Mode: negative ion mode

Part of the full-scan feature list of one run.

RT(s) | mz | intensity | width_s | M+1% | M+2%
731 | 637.157 | 9.1e0 | 4 | - | -
732 | 134.899 | 1.2e1 | 5 | - | -
732 | 445.224 | 1.1e1 | 4 | - | -
732 | 300.875 | 6.6e0 | 4 | - | -
732 | 123.903 | 4.1e0 | 6 | - | -
733 | 128.930 | 7.1e0 | 7 | - | -
733 | 109.948 | 5.1e0 | 4 | - | -
733 | 262.871 | 4.1e0 | 4 | - | -
734 | 445.224 | 1.1e1 | 4 | - | -
734 | 113.925 | 6.6e0 | 4 | - | -
734 | 114.938 | 1.8e1 | 19 | - | -
734 | 197.858 | 7.1e0 | 3 | - | -
735 | 199.853 | 2.1e1 | 5 | - | -
735 | 206.974 | 2.1e1 | 7 | - | -
735 | 136.894 | 8.1e0 | 5 | - | -
736 | 218.873 | 7.1e0 | 6 | - | -
736 | 184.869 | 6.1e0 | 4 | - | -
736 | 187.841 | 5.1e0 | 3 | - | -
736 | 270.866 | 7.1e0 | 3 | - | -
736 | 708.497 | 5.1e0 | 5 | - | -
737 | 217.861 | 7.4e0 | 5 | - | -
737 | 126.935 | 7.1e0 | 5 | - | -
737 | 815.466 | 1.6e1 | 4 | - | -
738 | 311.174 | 2.4e1 | 4 | - | -
738 | 274.794 | 8.1e0 | 5 | - | -
738 | 189.853 | 6.1e0 | 4 | - | -
739 | 144.924 | 3.5e1 | 14 | - | -
739 | 485.286 | 2.6e1 | 3 | - | -
739 | 190.925 | 9.8e0 | 5 | - | -
739 | 198.866 | 5.8e0 | 5 | - | -
739 | 683.443 | 6.1e0 | 4 | - | -
740 | 101.937 | 1.7e1 | 10 | - | -
740 | 162.986 | 1.7e1 | 6 | - | -
740 | 272.787 | 1.3e1 | 9 | - | -
740 | 126.930 | 7.0e0 | 8 | - | -
741 | 137.010 | 3.5e1 | 57 | - | -
741 | 134.897 | 1.4e1 | 9 | - | -
741 | 834.536 | 6.1e0 | 4 | - | -
742 | 112.984 | 1.4e1 | 4 | - | -
742 | 486.288 | 9.2e0 | 4 | - | -
743 | 485.277 | 2.5e1 | 4 | - | -
743 | 113.927 | 6.1e0 | 4 | - | -
744 | 190.928 | 8.9e0 | 4 | - | -
744 | 418.963 | 4.1e0 | 4 | - | -
745 | 135.901 | 8.1e0 | 4 | - | -
745 | 262.854 | 5.1e0 | 4 | - | -
746 | 162.981 | 1.3e1 | 5 | - | -
746 | 685.476 | 1.3e1 | 10 | - | -
747 | 206.976 | 2.0e1 | 12 | - | -
748 | 187.987 | 7.1e0 | 6 | - | -
748 | 189.857 | 7.1e0 | 4 | - | -
748 | 429.795 | 5.1e0 | 6 | - | -
748 | 300.879 | 4.1e0 | 4 | - | -
749 | 114.937 | 2.0e1 | 5 | - | -
749 | 218.869 | 8.1e0 | 5 | - | -
749 | 104.927 | 5.1e0 | 6 | - | -
750 | 146.939 | 1.8e1 | 4 | - | -
750 | 112.986 | 7.1e0 | 4 | - | -
750 | 154.939 | 6.1e0 | 5 | - | -
750 | 200.863 | 2.0e1 | 4 | - | -
750 | 145.936 | 1.2e1 | 6 | - | -
751 | 134.893 | 1.7e1 | 8 | - | -
751 | 201.853 | 7.1e0 | 3 | - | -
751 | 187.852 | 6.9e0 | 3 | - | -
751 | 136.892 | 6.1e0 | 6 | - | -
751 | 143.986 | 7.2e0 | 2 | - | -
752 | 485.282 | 3.9e1 | 13 | - | -
752 | 503.064 | 1.0e1 | 3 | - | -
752 | 118.929 | 1.8e1 | 5 | - | -
752 | 174.867 | 1.6e1 | 6 | - | -
753 | 118.998 | 8.1e0 | 5 | - | -
755 | 110.949 | 4.1e0 | 5 | - | -
756 | 162.982 | 1.8e1 | 5 | - | -
756 | 445.241 | 1.6e1 | 7 | - | -
756 | 118.992 | 1.1e1 | 3 | - | -
757 | 134.895 | 1.5e1 | 4 | - | -
757 | 174.868 | 1.5e1 | 4 | - | -
757 | 200.855 | 1.1e1 | 4 | - | -
757 | 833.476 | 6.1e0 | 5 | - | -
758 | 817.486 | 5.1e0 | 6 | - | -
758 | 178.980 | 1.3e1 | 9 | - | -
759 | 112.986 | 1.4e1 | 7 | - | -
759 | 272.789 | 1.1e1 | 5 | - | -
759 | 101.936 | 1.5e1 | 7 | - | -
759 | 134.987 | 7.6e0 | 5 | - | -
759 | 835.485 | 4.1e0 | 3 | - | -
760 | 102.950 | 2.3e1 | 15 | - | -
761 | 134.899 | 1.7e1 | 5 | - | -
761 | 175.868 | 4.1e0 | 3 | - | -
762 | 311.173 | 3.9e1 | 11 | - | -
762 | 136.893 | 5.1e0 | 3 | - | -
762 | 114.935 | 2.1e1 | 6 | - | -
762 | 705.417 | 9.1e0 | 5 | - | -
762 | 457.803 | 6.1e0 | 3 | - | -
762 | 128.923 | 5.1e0 | 4 | - | -
763 | 173.868 | 1.1e1 | 10 | - | -
763 | 176.860 | 8.1e0 | 6 | - | -
764 | 486.286 | 2.1e1 | 7 | - | -
764 | 134.894 | 1.8e1 | 4 | - | -
764 | 144.926 | 3.2e1 | 6 | - | -
764 | 190.930 | 1.1e1 | 12 | - | -
764 | 309.158 | 3.0e0 | 5 | - | -
765 | 103.926 | 1.0e1 | 4 | - | -
765 | 401.799 | 6.1e0 | 5 | - | -
765 | 146.932 | 9.6e0 | 4 | - | -
765 | 129.932 | 6.9e0 | 6 | - | -
766 | 125.930 | 3.8e1 | 26 | - | -
766 | 816.481 | 1.1e1 | 3 | - | -
766 | 218.832 | 4.2e0 | 4 | - | -
767 | 200.855 | 1.4e1 | 4 | - | -
767 | 101.934 | 1.4e1 | 3 | - | -
767 | 103.922 | 1.1e1 | 6 | - | -
768 | 206.974 | 2.6e1 | 7 | - | -
768 | 128.931 | 1.2e1 | 4 | - | -
768 | 102.932 | 1.1e1 | 6 | - | -
768 | 187.859 | 8.8e0 | 5 | - | -
768 | 158.936 | 4.1e0 | 5 | - | -
769 | 113.928 | 1.1e1 | 5 | - | -
769 | 192.932 | 5.1e0 | 8 | - | -
770 | 199.856 | 2.2e1 | 5 | - | -
770 | 162.986 | 1.6e1 | 4 | - | -
770 | 710.481 | 6.1e0 | 8 | - | -
770 | 200.861 | 1.1e1 | 3 | - | -
770 | 123.907 | 4.1e0 | 4 | - | -
771 | 173.878 | 1.0e1 | 4 | - | -
771 | 477.182 | 8.1e0 | 3 | - | -
771 | 486.287 | 2.4e1 | 7 | - | -
771 | 815.489 | 1.8e1 | 3 | - | -
772 | 114.938 | 2.6e1 | 24 | - | -
772 | 685.482 | 1.6e1 | 5 | - | -
773 | 172.867 | 1.3e1 | 6 | - | -
773 | 183.012 | 1.0e1 | 6 | - | -
773 | 101.932 | 2.4e1 | 6 | - | -
773 | 709.474 | 1.7e1 | 6 | - | -
774 | 311.176 | 3.8e1 | 5 | - | -
774 | 171.940 | 6.1e0 | 4 | - | -
774 | 165.909 | 5.1e0 | 6 | - | -
774 | 144.923 | 3.7e1 | 11 | - | -
774 | 145.930 | 1.2e1 | 4 | - | -
775 | 127.933 | 8.8e0 | 4 | - | -
775 | 457.786 | 8.0e0 | 5 | - | -
775 | 129.931 | 7.1e0 | 5 | - | -
775 | 683.439 | 4.1e0 | 5 | - | -
775 | 117.930 | 4.4e1 | 70 | - | -
775 | 134.994 | 8.1e0 | 5 | - | -
776 | 125.931 | 3.5e1 | 25 | - | -
776 | 189.857 | 9.0e0 | 4 | - | -
776 | 110.946 | 5.7e0 | 8 | - | -
776 | 1007.380 | 4.1e0 | 5 | - | -
777 | 103.920 | 9.1e0 | 11 | - | -
777 | 173.878 | 6.6e0 | 4 | - | -
777 | 187.858 | 4.1e0 | 5 | - | -
778 | 102.947 | 2.7e1 | 5 | - | -
778 | 200.857 | 1.0e1 | 4 | - | -
779 | 311.171 | 3.9e1 | 7 | - | -
779 | 309.176 | 1.2e1 | 4 | - | -
779 | 145.927 | 1.2e1 | 5 | - | -
779 | 146.935 | 1.1e1 | 7 | - | -
779 | 142.933 | 8.1e0 | 4 | - | -
779 | 134.988 | 7.1e0 | 8 | - | -
779 | 117.927 | 3.4e1 | 4 | - | -
779 | 486.288 | 3.0e1 | 3 | - | -
779 | 112.984 | 1.6e1 | 10 | - | -
779 | 129.928 | 7.5e0 | 6 | - | -
780 | 815.488 | 2.5e1 | 4 | - | -
780 | 429.809 | 9.1e0 | 8 | - | -
780 | 118.992 | 7.1e0 | 5 | - | -
780 | 226.917 | 4.1e0 | 3 | - | -
780 | 199.851 | 2.1e1 | 8 | - | -
780 | 134.894 | 1.7e1 | 6 | - | -
780 | 112.987 | 1.1e1 | 13 | - | -
780 | 183.013 | 9.1e0 | 3 | - | -
781 | 172.868 | 1.2e1 | 5 | - | -
781 | 136.895 | 1.0e1 | 8 | - | -
782 | 118.931 | 1.3e1 | 4 | - | -
782 | 109.942 | 9.1e0 | 3 | - | -
782 | 270.873 | 6.1e0 | 5 | - | -
783 | 187.979 | 6.1e0 | 5 | - | -
783 | 101.921 | 5.8e0 | 5 | - | -
784 | 154.938 | 5.2e0 | 4 | - | -
784 | 300.881 | 5.1e0 | 2 | - | -
784 | 199.849 | 2.0e1 | 4 | - | -
784 | 183.015 | 1.1e1 | 3 | - | -
784 | 184.862 | 6.1e0 | 9 | - | -
784 | 325.174 | 4.1e0 | 5 | - | -
785 | 486.281 | 2.9e1 | 5 | - | -
785 | 707.455 | 1.4e1 | 8 | - | -
785 | 102.952 | 1.2e1 | 4 | - | -
786 | 125.928 | 3.3e1 | 10 | - | -
786 | 137.010 | 2.8e1 | 13 | - | -
786 | 272.785 | 1.1e1 | 4 | - | -
786 | 709.477 | 2.0e1 | 11 | - | -
786 | 174.864 | 1.9e1 | 4 | - | -
786 | 178.976 | 1.0e1 | 4 | - | -
787 | 486.290 | 2.9e1 | 5 | - | -
787 | 299.259 | 2.3e1 | 13 | - | -
787 | 487.287 | 7.1e0 | 3 | - | -
787 | 123.904 | 6.1e0 | 4 | - | -
787 | 134.896 | 1.4e1 | 4 | - | -
787 | 119.922 | 4.1e0 | 5 | - | -
